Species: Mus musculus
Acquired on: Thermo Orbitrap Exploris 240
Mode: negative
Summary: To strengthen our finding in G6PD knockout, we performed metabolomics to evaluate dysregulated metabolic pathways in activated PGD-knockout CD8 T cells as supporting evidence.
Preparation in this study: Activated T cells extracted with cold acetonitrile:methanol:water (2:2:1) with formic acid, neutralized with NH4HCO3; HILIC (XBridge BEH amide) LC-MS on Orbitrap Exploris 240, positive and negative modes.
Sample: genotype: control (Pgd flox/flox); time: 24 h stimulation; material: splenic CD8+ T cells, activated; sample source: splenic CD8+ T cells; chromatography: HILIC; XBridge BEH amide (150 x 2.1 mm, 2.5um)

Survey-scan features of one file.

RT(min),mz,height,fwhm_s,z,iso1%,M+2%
7.41,181.009,4.7e4,26,-,-,-
7.41,207.051,3.9e4,21,-,-,-
7.41,194.906,3.2e4,48,-,-,-
7.43,116.973,9.7e4,25,-,-,-
7.43,114.936,5.6e4,54,-,-,-
7.43,240.036,5.3e4,26,-,-,-
7.43,149.046,3.8e4,36,-,-,-
7.43,222.937,2.7e4,26,-,-,-
7.46,168.836,4.7e5,17,-,-,-
7.46,119.035,1.3e5,28,-,-,-
7.46,245.078,6.5e4,13,1,10,-
7.46,281.055,4.6e4,14,-,-,-
7.46,74.962,4.0e4,49,-,-,-
7.46,118.970,3.2e4,22,-,-,-
7.46,429.628,2.7e4,36,2,50,-
7.49,119.017,2.4e5,37,1,2,-
7.49,127.001,1.3e5,11,-,-,-
7.49,76.970,9.0e4,32,-,-,-
7.49,228.932,7.7e4,23,-,-,-
7.49,294.904,3.7e4,17,-,-,-
7.51,197.852,2.8e4,17,-,-,-
7.54,174.955,2.7e4,36,-,-,-
7.56,187.047,3.5e4,6,-,-,-
7.56,288.109,3.1e4,18,-,-,-
7.56,348.128,3.1e4,18,-,-,-
7.56,275.058,2.6e4,54,-,-,-
7.59,71.014,8.8e4,20,-,-,-
7.59,188.052,3.8e4,7,-,-,-
7.59,641.091,3.7e4,35,-,-,-
7.59,532.107,3.7e4,15,1,35,-
7.61,179.019,1.5e5,7,-,-,-
7.61,324.086,6.7e4,19,1,15,33
7.61,187.036,3.1e4,9,-,-,-
7.63,123.902,3.7e5,18,-,-,-
7.63,73.030,1.0e5,31,-,-,-
7.63,284.983,8.8e4,13,-,-,-
7.63,239.040,8.5e4,12,-,-,-
7.63,219.011,7.7e4,13,-,-,-
7.63,242.014,5.4e4,12,-,-,-
7.63,395.020,4.9e4,10,-,-,-
